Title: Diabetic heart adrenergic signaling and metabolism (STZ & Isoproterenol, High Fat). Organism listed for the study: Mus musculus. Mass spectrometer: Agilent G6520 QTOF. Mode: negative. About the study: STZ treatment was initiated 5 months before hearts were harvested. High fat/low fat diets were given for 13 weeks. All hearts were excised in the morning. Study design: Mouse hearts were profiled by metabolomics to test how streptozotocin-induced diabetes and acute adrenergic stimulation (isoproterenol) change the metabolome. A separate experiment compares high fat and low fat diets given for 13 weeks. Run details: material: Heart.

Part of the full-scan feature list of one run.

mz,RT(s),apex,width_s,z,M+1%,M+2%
691.351,1609,5.6e2,9,-,-,-
509.133,1610,1.2e3,8,1,46,-
174.060,1610,1.2e3,99,-,-,-
407.159,1610,9.0e2,8,-,-,-
693.975,1610,6.6e2,52,-,-,-
499.291,1610,6.6e2,9,-,-,-
255.085,1610,5.9e2,8,-,-,-
176.896,1611,1.1e3,5,-,-,-
176.925,1611,8.0e2,11,-,-,-
192.071,1611,7.6e2,62,-,-,-
278.156,1611,6.8e2,13,-,-,-
361.194,1611,6.7e2,9,-,-,-
448.281,1612,1.1e3,10,-,-,-
338.898,1613,1.1e3,68,-,-,-
959.981,1613,8.7e2,9,-,-,-
380.973,1613,6.7e2,7,-,-,-
299.823,1614,6.3e2,19,-,-,-
474.843,1614,6.1e2,32,-,-,-
111.002,1615,9.7e2,24,-,-,-
491.282,1615,6.6e2,6,-,-,-
365.226,1615,6.5e2,15,-,-,-
404.237,1616,9.0e2,19,-,-,-
227.200,1616,8.2e2,8,-,-,-
406.243,1616,7.9e2,14,-,-,-
727.358,1616,7.6e2,14,-,-,-
709.348,1616,7.1e2,10,-,-,-
991.956,1616,6.0e2,15,-,-,-
398.866,1616,5.8e2,11,-,-,-
466.127,1617,1.2e3,10,-,-,-
463.289,1617,1.1e3,6,-,-,-
273.883,1617,1.1e3,52,-,-,-
401.051,1617,1.1e3,17,-,-,-
729.362,1617,6.4e2,14,-,-,-
321.074,1617,6.4e2,13,-,-,-
430.251,1617,6.2e2,16,-,-,-
274.053,1617,6.2e2,8,-,-,-
134.972,1617,6.0e2,9,-,-,-
418.243,1618,7.5e2,20,-,-,-
394.977,1619,1.2e3,9,-,-,-
185.155,1619,8.8e2,10,-,-,-
209.934,1619,8.1e2,19,-,-,-
177.040,1620,7.5e2,14,-,-,-
192.911,1620,6.8e2,41,-,-,-
197.956,1620,5.9e2,27,-,-,-
681.358,1620,5.6e2,7,-,-,-
445.280,1621,8.6e2,26,-,-,-
977.700,1622,1.0e3,10,-,-,-
517.288,1622,7.7e2,9,-,-,-
318.150,1622,7.1e2,52,-,-,-
490.287,1622,6.4e2,20,-,-,-
504.275,1622,5.7e2,8,-,-,-
1099.789,1623,8.1e2,13,-,-,-
1123.533,1623,8.1e2,7,-,-,-
361.190,1623,7.1e2,55,-,-,-
177.043,1623,5.8e2,8,-,-,-
515.282,1624,8.1e2,10,-,-,-
1084.400,1624,7.0e2,15,-,-,-
505.288,1624,7.0e2,6,-,-,-
365.222,1624,6.1e2,14,-,-,-
709.358,1624,6.1e2,8,-,-,-
463.280,1625,1.1e3,8,-,-,-
233.044,1625,9.2e2,12,-,-,-
476.318,1625,7.0e2,14,-,-,-
120.038,1626,6.7e2,51,-,-,-
957.251,1626,5.6e2,6,-,-,-
275.108,1627,1.0e3,27,-,-,-
276.934,1627,6.5e2,22,-,-,-
592.346,1627,5.8e2,8,-,-,-
473.291,1628,9.0e2,7,-,-,-
479.297,1628,8.6e2,35,-,-,-
311.117,1629,7.3e2,11,-,-,-
330.921,1630,1.1e3,37,-,-,-
977.705,1630,8.1e2,6,3,120,-
448.268,1630,7.6e2,14,-,-,-
491.284,1630,6.3e2,11,-,-,-
663.352,1630,6.2e2,34,-,-,-
297.243,1630,5.7e2,7,-,-,-
432.265,1631,1.1e3,26,-,-,-
293.179,1631,1.0e3,17,-,-,-
643.368,1631,6.5e2,13,-,-,-
767.365,1631,5.9e2,12,-,-,-
383.070,1632,1.1e3,9,-,-,-
594.966,1632,9.9e2,7,-,-,-
291.091,1632,7.2e2,17,-,-,-
418.249,1632,6.4e2,22,-,-,-
450.301,1633,7.2e2,14,-,-,-
209.936,1633,6.3e2,19,-,-,-
517.122,1633,6.3e2,7,-,-,-
311.114,1633,6.2e2,7,-,-,-
316.888,1633,6.1e2,15,-,-,-
408.282,1634,7.9e2,8,-,-,-
316.884,1634,7.7e2,29,-,-,-
138.941,1634,7.5e2,29,-,-,-
727.365,1634,6.0e2,9,1,57,-
977.928,1635,1.0e3,9,-,-,-
350.862,1635,9.8e2,46,-,-,-
280.904,1635,8.2e2,22,-,-,-
593.126,1635,6.7e2,7,-,-,-
321.200,1636,5.7e2,9,-,-,-
350.858,1637,9.4e2,15,-,-,-
644.963,1637,7.8e2,9,-,-,-
539.140,1637,6.3e2,18,-,-,-
353.201,1638,1.1e3,10,-,-,-
208.072,1638,8.7e2,52,-,-,-
302.927,1638,7.5e2,29,-,-,-
309.104,1638,7.4e2,16,-,-,-
299.823,1638,6.5e2,19,-,-,-
444.974,1638,5.8e2,11,-,-,-
128.036,1638,5.6e2,11,-,-,-
281.248,1639,8.9e2,20,-,-,-
515.278,1639,7.3e2,14,-,-,-
1010.004,1639,6.8e2,93,-,-,-
463.275,1640,9.0e2,37,-,-,-
513.293,1640,6.9e2,22,-,-,-
279.234,1640,6.7e2,8,-,-,-
397.224,1640,6.6e2,7,-,-,-
547.112,1640,6.5e2,10,-,-,-
177.044,1641,7.3e2,8,-,-,-
587.106,1641,7.2e2,14,-,-,-
242.964,1641,6.1e2,69,-,-,-
475.301,1642,8.0e2,15,-,-,-
380.907,1642,7.9e2,18,-,-,-
323.189,1642,6.6e2,16,-,-,-
332.916,1642,6.3e2,18,-,-,-
408.277,1642,5.8e2,5,-,-,-
247.048,1643,9.5e2,11,-,-,-
271.100,1643,8.0e2,19,-,-,-
171.137,1643,7.6e2,5,-,-,-
448.277,1643,7.3e2,13,-,-,-
463.120,1644,1.2e3,18,-,-,-
233.042,1644,1.0e3,9,-,-,-
569.098,1644,8.9e2,17,-,-,-
411.244,1644,6.7e2,11,-,-,-
539.147,1644,6.6e2,10,-,-,-
321.202,1644,6.2e2,10,-,-,-
345.090,1644,5.9e2,8,-,-,-
294.181,1645,9.4e2,14,-,-,-
607.386,1645,7.3e2,10,-,-,-
270.896,1645,6.8e2,9,-,-,-
593.134,1645,6.1e2,13,-,-,-
491.276,1645,5.8e2,14,-,-,-
404.231,1646,8.7e2,33,-,-,-
299.818,1646,5.7e2,24,-,-,-
275.111,1647,9.8e2,9,-,-,-
711.940,1647,7.9e2,62,-,-,-
349.207,1648,9.7e2,11,-,-,-
475.294,1648,7.7e2,9,-,-,-
515.287,1649,5.8e2,10,-,-,-
274.880,1650,1.1e3,11,-,-,-
350.861,1650,9.8e2,63,-,-,-
473.286,1650,8.8e2,19,-,-,-
291.091,1650,8.4e2,11,-,-,-
435.286,1650,7.4e2,8,-,-,-
638.957,1650,6.1e2,8,-,-,-
480.969,1650,1.2e3,6,-,-,-
440.871,1650,7.3e2,39,-,-,-
501.269,1650,7.1e2,16,-,-,-
938.997,1651,1.1e3,199,-,-,-
314.905,1651,1.1e3,61,-,-,-
466.136,1651,9.3e2,9,-,-,-
366.889,1651,7.2e2,15,-,-,-
335.904,1652,1.2e3,45,-,-,-
480.975,1652,1.1e3,12,-,-,-
177.042,1652,6.8e2,14,-,-,-
977.824,1652,6.2e2,10,-,-,-
538.957,1652,6.2e2,16,-,-,-
425.255,1653,1.0e3,9,-,-,-
503.276,1653,8.8e2,25,-,-,-
311.169,1654,1.2e3,50,-,-,-
260.919,1654,1.1e3,24,-,-,-
316.886,1655,8.8e2,7,-,-,-
276.933,1655,7.5e2,23,-,-,-
489.291,1656,9.2e2,9,1,46,-
134.972,1656,5.7e2,16,-,-,-
230.916,1657,6.5e2,29,-,-,-
332.907,1657,5.9e2,12,-,-,-
171.136,1658,7.6e2,19,-,-,-
351.225,1659,1.1e3,6,-,-,-
330.918,1659,1.1e3,10,-,-,-
138.942,1659,6.8e2,24,-,-,-
461.283,1660,1.2e3,15,-,-,-
395.250,1660,8.9e2,11,-,-,-
136.893,1661,9.7e2,50,-,-,-
581.371,1661,7.3e2,12,-,-,-
439.274,1661,6.8e2,14,-,-,-
280.904,1662,8.9e2,17,-,-,-
208.071,1662,7.6e2,22,-,-,-
480.972,1663,1.1e3,27,-,-,-
318.886,1664,8.8e2,49,-,-,-
711.949,1664,7.2e2,9,-,-,-
361.194,1665,8.1e2,27,-,-,-
335.225,1665,7.8e2,13,-,-,-
171.139,1665,7.5e2,52,-,-,-
268.902,1665,5.6e2,12,-,-,-
518.151,1665,5.6e2,11,-,-,-
396.862,1667,1.1e3,12,-,-,-
316.888,1667,7.1e2,10,-,-,-
313.911,1667,6.6e2,66,-,-,-
202.055,1667,5.8e2,24,-,-,-
440.871,1668,6.9e2,16,-,-,-
289.912,1668,6.5e2,17,-,-,-
365.228,1668,5.8e2,10,-,-,-
461.278,1669,1.0e3,42,-,-,-
723.498,1669,9.4e2,14,-,-,-
435.275,1669,8.6e2,23,-,-,-
501.272,1669,8.3e2,44,-,-,-
647.462,1669,6.3e2,33,-,-,-
302.930,1669,6.2e2,12,-,-,-
494.970,1669,6.0e2,52,-,-,-
195.910,1670,1.1e3,7,-,-,-
332.914,1670,6.3e2,19,-,-,-
673.370,1670,6.2e2,14,-,-,-
442.133,1671,9.0e2,15,-,-,-
713.189,1671,8.7e2,32,1,69,-
660.202,1671,8.7e2,18,-,-,-
635.349,1671,6.7e2,24,-,-,-
517.276,1671,6.4e2,11,-,-,-
291.091,1672,9.1e2,15,-,-,-
661.201,1672,6.4e2,11,-,-,-
591.334,1672,6.0e2,19,-,-,-
489.282,1673,1.0e3,25,-,-,-
723.491,1673,8.9e2,10,-,-,-
503.277,1673,6.8e2,41,-,-,-
473.281,1675,7.4e2,19,-,-,-
577.140,1675,6.0e2,32,-,-,-
274.053,1676,5.7e2,22,-,-,-
617.350,1676,5.6e2,19,-,-,-
440.876,1678,6.7e2,13,-,-,-
116.072,1678,6.0e2,24,-,-,-
389.306,1679,1.2e3,7,-,-,-
271.099,1679,6.4e2,20,-,-,-
197.956,1679,6.0e2,17,-,-,-
364.889,1680,9.6e2,36,-,-,-
195.030,1680,5.8e2,18,-,-,-
285.100,1681,1.2e3,11,-,-,-
273.884,1681,1.0e3,57,-,-,-
192.913,1681,6.0e2,52,-,-,-
364.892,1682,6.5e2,8,-,-,-
241.218,1684,9.4e2,58,-,-,-
310.904,1684,9.1e2,26,-,-,-
432.263,1685,7.2e2,56,-,-,-
358.881,1686,8.3e2,113,-,-,-
157.123,1686,8.0e2,11,-,-,-
539.140,1688,5.7e2,11,-,-,-
475.300,1689,6.4e2,13,-,-,-
491.287,1690,5.7e2,9,-,-,-
291.090,1691,8.4e2,12,-,-,-
333.266,1691,7.0e2,6,-,-,-
230.919,1691,5.8e2,8,-,-,-
102.977,1691,5.8e2,43,-,-,-
449.287,1692,6.4e2,19,-,-,-
435.272,1692,6.1e2,13,-,-,-
379.913,1692,6.0e2,10,-,-,-
380.903,1693,8.2e2,8,-,-,-
330.291,1693,8.1e2,19,-,-,-
214.916,1694,1.2e3,17,-,-,-
991.953,1695,9.3e2,153,-,-,-
302.928,1695,8.3e2,28,-,-,-
276.933,1695,7.5e2,41,-,-,-
287.914,1696,7.7e2,43,-,-,-
693.973,1696,7.0e2,171,-,-,-
589.165,1696,6.7e2,7,-,-,-
445.231,1696,6.5e2,29,-,-,-
120.039,1698,6.7e2,35,-,-,-
280.903,1698,6.2e2,9,-,-,-
233.046,1699,1.2e3,85,-,-,-
473.284,1699,6.3e2,23,-,-,-
314.907,1701,9.9e2,78,-,-,-
487.283,1701,9.1e2,23,-,-,-
369.244,1701,7.9e2,48,-,-,-
553.199,1701,6.7e2,10,-,-,-
318.886,1702,7.4e2,36,-,-,-
345.088,1702,5.7e2,15,-,-,-
156.948,1703,9.4e2,39,-,-,-
155.948,1703,8.1e2,23,-,-,-
463.143,1703,5.6e2,16,-,-,-
318.151,1704,6.5e2,40,-,-,-
332.917,1704,5.6e2,24,-,-,-
316.883,1705,9.3e2,42,-,-,-
480.971,1705,7.1e2,14,-,-,-
157.125,1706,9.0e2,6,-,-,-
390.310,1706,7.6e2,7,-,-,-
473.290,1706,7.2e2,7,-,-,-
333.270,1707,1.1e3,38,-,-,-
724.499,1707,6.8e2,35,-,-,-
313.258,1707,6.6e2,38,-,-,-
700.498,1707,6.3e2,49,-,-,-
197.810,1707,5.9e2,10,-,-,-
679.162,1707,5.7e2,15,-,-,-
330.920,1708,9.7e2,32,-,-,-
338.893,1708,7.3e2,48,-,-,-
1009.998,1708,5.9e2,22,-,-,-
364.891,1709,8.3e2,39,-,-,-
310.905,1709,7.0e2,18,-,-,-
280.986,1710,8.2e2,20,-,-,-
380.900,1710,6.5e2,10,-,-,-
285.097,1711,9.8e2,35,-,-,-
311.909,1712,6.9e2,42,-,-,-
302.931,1712,6.8e2,13,-,-,-
138.941,1712,6.0e2,39,-,-,-
501.266,1712,5.7e2,16,-,-,-
227.205,1713,1.1e3,20,-,-,-
177.041,1713,1.1e3,42,-,-,-
447.268,1713,7.6e2,15,-,-,-
98.953,1713,6.1e2,36,-,-,-
661.200,1713,5.7e2,11,-,-,-
120.036,1714,8.1e2,7,-,-,-
350.864,1714,6.6e2,8,-,-,-
435.281,1714,5.6e2,4,-,-,-
447.275,1715,7.8e2,10,-,-,-
724.494,1716,5.9e2,5,-,-,-
174.060,1717,9.9e2,125,-,-,-
369.242,1717,7.4e2,13,-,-,-
192.070,1717,5.7e2,21,-,-,-
249.034,1718,7.2e2,6,-,-,-
442.138,1718,6.6e2,50,-,-,-
316.888,1719,7.0e2,12,-,-,-
111.002,1720,6.7e2,20,-,-,-
171.135,1721,7.7e2,11,-,-,-
416.270,1721,6.3e2,39,-,-,-
330.292,1722,1.1e3,27,-,-,-
660.200,1722,7.8e2,30,-,-,-
280.903,1722,6.6e2,7,-,-,-
461.275,1722,6.4e2,12,-,-,-
335.904,1723,9.0e2,49,-,-,-
660.205,1723,8.2e2,22,-,-,-
302.928,1723,6.8e2,10,-,-,-
440.872,1723,6.6e2,10,-,-,-
613.901,1723,6.0e2,47,-,-,-
260.921,1724,1.1e3,94,-,-,-
120.040,1724,9.4e2,29,-,-,-
230.987,1724,6.2e2,39,-,-,-
195.905,1725,1.2e3,10,-,-,-
177.042,1725,9.0e2,13,-,-,-
724.503,1726,7.7e2,16,-,-,-
310.901,1726,7.5e2,13,-,-,-
157.123,1726,6.9e2,21,-,-,-
380.975,1727,9.4e2,32,-,-,-
445.230,1727,6.7e2,8,-,-,-
280.907,1727,6.5e2,4,-,-,-
515.282,1727,6.3e2,26,-,-,-
171.139,1727,6.2e2,6,-,-,-
356.993,1727,5.6e2,12,-,-,-
291.092,1728,1.1e3,41,-,-,-
285.099,1728,9.7e2,32,-,-,-
311.165,1729,7.9e2,8,-,-,-
695.177,1729,7.4e2,47,1,58,-
298.915,1729,6.5e2,53,-,-,-
447.269,1729,5.7e2,12,-,-,-
214.915,1730,1.2e3,70,-,-,-
280.984,1730,7.8e2,47,-,-,-
350.861,1730,6.7e2,19,-,-,-
171.136,1731,6.8e2,6,-,-,-
316.882,1732,1.0e3,17,-,-,-
700.493,1732,8.1e2,7,-,-,-
230.916,1732,8.0e2,13,-,-,-
447.276,1733,6.0e2,6,-,-,-
404.231,1734,5.8e2,30,-,-,-
330.919,1735,1.0e3,20,-,-,-
996.010,1735,7.2e2,158,-,-,-
280.907,1735,6.2e2,8,-,-,-
318.148,1735,6.0e2,18,-,-,-
635.214,1736,6.2e2,31,-,-,-
465.130,1737,1.2e3,36,-,-,-
335.907,1737,7.5e2,8,-,-,-
230.919,1737,5.6e2,15,-,-,-
138.942,1738,7.5e2,46,-,-,-
442.144,1738,6.0e2,11,-,-,-
287.915,1738,5.7e2,13,-,-,-
345.090,1738,5.7e2,19,-,-,-
249.034,1739,7.7e2,19,-,-,-
316.883,1740,1.0e3,21,-,-,-
281.249,1740,6.0e2,38,-,-,-
1112.984,1741,1.0e3,42,-,-,-
271.100,1741,9.7e2,24,-,-,-
311.172,1741,8.4e2,20,-,-,-
1010.006,1741,8.3e2,30,-,-,-
396.868,1741,8.2e2,5,-,-,-
192.911,1741,6.8e2,12,-,-,-
192.069,1742,5.9e2,4,-,-,-
380.905,1743,7.7e2,27,-,-,-
338.892,1743,5.8e2,10,-,-,-
318.149,1743,5.7e2,5,-,-,-
241.218,1746,9.4e2,55,-,-,-
489.287,1746,6.3e2,12,-,-,-
691.976,1746,6.2e2,85,-,-,-
447.273,1746,6.0e2,7,-,-,-
120.036,1746,5.6e2,5,-,-,-
480.972,1747,8.6e2,54,-,-,-
177.042,1749,1.1e3,15,-,-,-
256.240,1749,7.2e2,11,-,-,-
396.863,1751,1.1e3,100,-,-,-
700.499,1751,7.3e2,16,-,-,-
442.135,1751,7.1e2,19,-,-,-
461.277,1751,6.8e2,21,-,-,-
440.875,1751,6.2e2,7,-,-,-
111.001,1752,7.5e2,27,-,-,-
461.283,1752,6.3e2,54,-,-,-
310.903,1752,5.7e2,31,-,-,-
156.948,1753,7.2e2,40,-,-,-
